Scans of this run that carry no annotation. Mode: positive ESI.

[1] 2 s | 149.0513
strong (>30%): 105.029
medium (5-30%): 81.027 106.031
weak (<5%): 78.992 82.033

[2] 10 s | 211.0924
strong (>30%): 149.055
medium (5-30%): 105.028 106.026 107.080 123.039 125.982 133.080 150.057 151.061 168.946 175.062 177.054 205.032 211.092
weak (<5%): 83.079 99.979

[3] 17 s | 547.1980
strong (>30%): 337.104
medium (5-30%): 233.075 263.091 317.002 338.108 339.117 441.935
weak (<5%): 267.148 311.074 325.059 335.188 337.036 338.214 406.941 430.031 449.954 455.185 475.774 506.935

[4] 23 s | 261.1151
strong (>30%): 201.982 244.909

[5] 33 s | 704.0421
strong (>30%): 644.018 645.016
medium (5-30%): 241.142 363.660 365.945 511.791 512.956 517.050 532.730 582.559 602.027 608.743 622.004 642.990 644.979 670.827 690.903
weak (<5%): 83.014 365.149 584.835 644.894

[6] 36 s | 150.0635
strong (>30%): 105.021 105.034 139.032

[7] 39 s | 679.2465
strong (>30%): 337.104 365.136
medium (5-30%): 129.049 298.986 306.868 308.979 366.147 367.157 379.873 393.022 396.919 415.650 440.883 466.900 491.469 496.806 540.859 545.323 554.244 570.789 616.900 625.095 634.980

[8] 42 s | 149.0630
strong (>30%): 105.027
medium (5-30%): 130.947 130.993

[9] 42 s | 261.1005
strong (>30%): 131.000 135.000 211.937 215.934 220.056 242.947

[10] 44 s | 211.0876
strong (>30%): 149.057
medium (5-30%): 81.023 90.975 99.041 105.030 125.977 146.093 150.062 172.968 211.091

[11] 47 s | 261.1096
strong (>30%): 261.108
medium (5-30%): 105.062 174.961 190.946 219.010 222.944 232.997 250.991
weak (<5%): 238.973 242.030

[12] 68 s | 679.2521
strong (>30%): 337.108 365.134
medium (5-30%): 184.071 197.014 336.948 360.874 365.209 366.136 368.143 441.851 508.826 558.316 612.765 622.036
weak (<5%): 338.108 488.863 506.962 512.779 546.911 551.958 558.385 573.858

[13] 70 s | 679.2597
strong (>30%): 337.102 365.137
medium (5-30%): 83.011 150.063 239.133 290.997 338.100 364.941 365.089 366.145 367.193 367.275 458.860 493.976 522.860 541.572 543.779 544.940 555.889 558.321 572.367 572.929 575.943 595.028
weak (<5%): 365.204 462.830 467.827 479.427

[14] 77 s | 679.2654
strong (>30%): 337.106 365.135
medium (5-30%): 338.108 366.137 367.145 448.921 496.935 517.014 520.006 522.939 526.877 531.270 570.134 620.800
weak (<5%): 349.168 398.822 411.111 491.096 543.088

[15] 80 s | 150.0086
strong (>30%): 105.029 106.035 128.018 131.993 150.012

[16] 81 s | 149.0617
strong (>30%): 105.027 130.003
medium (5-30%): 121.047

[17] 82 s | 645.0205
strong (>30%): 233.967 306.855 316.957 337.110 359.898 367.012 376.875 406.802 474.884 504.870 523.361 525.902 535.347 540.838 543.972 581.905 583.059 596.296 605.011 618.052 635.573

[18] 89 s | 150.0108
strong (>30%): 105.028 132.008 147.027 150.011
medium (5-30%): 106.033

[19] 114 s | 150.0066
strong (>30%): 105.031
medium (5-30%): 101.035 108.968 132.005

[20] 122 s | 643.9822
strong (>30%): 365.112 427.484 441.894 486.747 492.013 507.950 520.903 527.999 565.434 569.008 585.201 585.831 597.225 609.239 616.898

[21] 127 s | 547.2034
strong (>30%): 337.106
medium (5-30%): 233.077 338.104 356.990 410.362 434.044 476.519
weak (<5%): 279.904 336.830 337.052 338.056 341.229 347.215 390.960 392.094 399.077 408.870 415.898 445.870 501.378 544.140

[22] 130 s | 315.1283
strong (>30%): 149.056
medium (5-30%): 105.031 150.058

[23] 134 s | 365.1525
strong (>30%): 191.020 230.018 232.934 244.882 265.042 278.974 283.030 285.066 301.982 307.053

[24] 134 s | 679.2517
strong (>30%): 365.135
medium (5-30%): 289.006 318.963 337.118 338.114 365.229 395.923 434.823 545.232 558.935 583.880 608.846 613.401 644.023
weak (<5%): 326.793 366.138 366.161 367.142 438.829 514.030 526.059 622.038

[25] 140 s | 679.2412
strong (>30%): 337.108 365.135 366.141
medium (5-30%): 223.015 338.107 338.138 366.196 367.142 368.121 438.536 532.788 556.917 558.886 566.801 622.022
weak (<5%): 334.126 393.966 432.919 476.997 478.292 494.799 550.305 564.391 577.839 617.196 632.913 676.233

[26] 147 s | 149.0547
strong (>30%): 149.056
medium (5-30%): 105.029
weak (<5%): 131.006

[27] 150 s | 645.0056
strong (>30%): 149.053 233.063 275.105 335.186 337.104 366.142 385.171 404.941 435.147 452.988 491.527 492.822 508.928 512.910 514.843 527.796 532.727 547.097 550.990 551.071 562.057 566.858 588.774 597.060 602.100 607.114 638.204 642.981

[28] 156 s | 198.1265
strong (>30%): 91.050 198.124
medium (5-30%): 92.054 106.051 139.031 156.963 165.001 174.969 180.025 180.954 181.094 192.982
weak (<5%): 146.958 169.986 182.835

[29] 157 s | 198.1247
strong (>30%): 198.124
medium (5-30%): 91.049 106.056 157.959 158.002 174.975 175.985 181.106
weak (<5%): 154.996 179.105

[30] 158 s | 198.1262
strong (>30%): 91.050 198.124
medium (5-30%): 91.017 92.050 113.056 124.997 157.995 165.871 174.990 176.011 181.098 190.963 192.987 196.024

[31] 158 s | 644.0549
strong (>30%): 149.057 166.079 243.131 327.040 335.185 358.013 365.127 381.088 395.979 440.084 444.213 449.913 451.030 453.022 458.537 484.951 517.923 520.438 531.119 532.817 542.031 566.231 575.891 579.010 587.918

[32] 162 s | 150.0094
strong (>30%): 131.997 150.010
medium (5-30%): 134.056

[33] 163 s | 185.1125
strong (>30%): 185.113
medium (5-30%): 105.026 107.078 121.057 140.948 145.949 146.956 153.008 161.965 163.114 170.984 174.968 181.012 182.020

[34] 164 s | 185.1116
strong (>30%): 185.113
medium (5-30%): 79.002 125.054 141.956 144.986 157.974 159.966 163.006 167.030 178.975 181.954 182.946

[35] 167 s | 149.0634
strong (>30%): 105.029
medium (5-30%): 131.996

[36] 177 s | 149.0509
strong (>30%): 105.030
medium (5-30%): 88.947 128.010 134.044

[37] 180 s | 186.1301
strong (>30%): 163.114
medium (5-30%): 75.017 85.096 89.031 90.048 97.061 105.029 118.941 121.093 123.112 127.087 128.938 129.971 144.989 145.100 146.957 149.094 155.061 157.970 164.114 167.107 170.056 179.980 181.005 181.122 182.117

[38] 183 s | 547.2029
strong (>30%): 337.107 338.105
medium (5-30%): 233.078 234.093 261.096 283.138 305.044 307.004 316.055 331.048 352.892 376.004 380.928 387.177 391.257 399.068 414.982 420.887 436.439 454.961 473.954 483.019 512.158 513.206 526.113
weak (<5%): 332.240 368.898 418.099

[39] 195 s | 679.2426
strong (>30%): 337.106 365.135 366.135
medium (5-30%): 196.863 245.042 277.084 338.107 338.221 339.134 343.133 352.901 367.145 385.104 407.064 426.889 448.990 514.726 520.907 523.989 534.437 548.972 570.945 577.291 597.390 604.990 616.639 622.040 641.136

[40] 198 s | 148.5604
strong (>30%): 88.015 105.026
medium (5-30%): 130.004

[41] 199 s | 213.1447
strong (>30%): 213.143
medium (5-30%): 84.956 115.998 143.956 149.053 149.939 150.056 165.989 177.088 198.023 202.095

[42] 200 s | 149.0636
strong (>30%): 105.031 126.017
medium (5-30%): 106.016

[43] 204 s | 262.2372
strong (>30%): 238.081 262.239
medium (5-30%): 139.074 149.010 183.044 202.814 219.924 222.038 226.209 240.030 245.088 255.946

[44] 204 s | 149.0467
strong (>30%): 105.028 130.082

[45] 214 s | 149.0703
strong (>30%): 105.029

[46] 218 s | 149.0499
strong (>30%): 105.027

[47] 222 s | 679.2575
strong (>30%): 337.103 365.138
medium (5-30%): 193.939 337.057 338.050 338.122 343.002 351.004 366.134 368.042 369.002 445.282 450.450 468.354 522.390 530.851 544.337 556.946 571.065 598.058 612.992 618.151 622.025 633.871
weak (<5%): 233.070 477.026 533.165 570.916

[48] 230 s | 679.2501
strong (>30%): 337.108 365.137
medium (5-30%): 244.030 303.044 327.025 332.930 338.109 362.969 366.144 367.088 367.142 375.089 397.047 412.864 437.005 443.032 488.975 526.020 531.039 536.974 566.923 590.958 607.586 630.047 633.929
weak (<5%): 564.976 642.999

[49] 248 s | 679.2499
strong (>30%): 337.102 365.138
medium (5-30%): 154.010 279.152 335.183 338.106 360.688 366.139 367.138 405.139 408.843 489.356 555.327 558.979 571.974 573.990 615.516 625.195 625.362 636.091 638.405 639.941 644.993

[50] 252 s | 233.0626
strong (>30%): 105.028 152.930 159.087 173.946 205.052 207.052 209.065

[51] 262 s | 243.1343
strong (>30%): 243.134
medium (5-30%): 134.078 159.964 160.969
weak (<5%): 221.035

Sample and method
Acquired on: maXis
Run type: blank
Title: DrugMetabolism
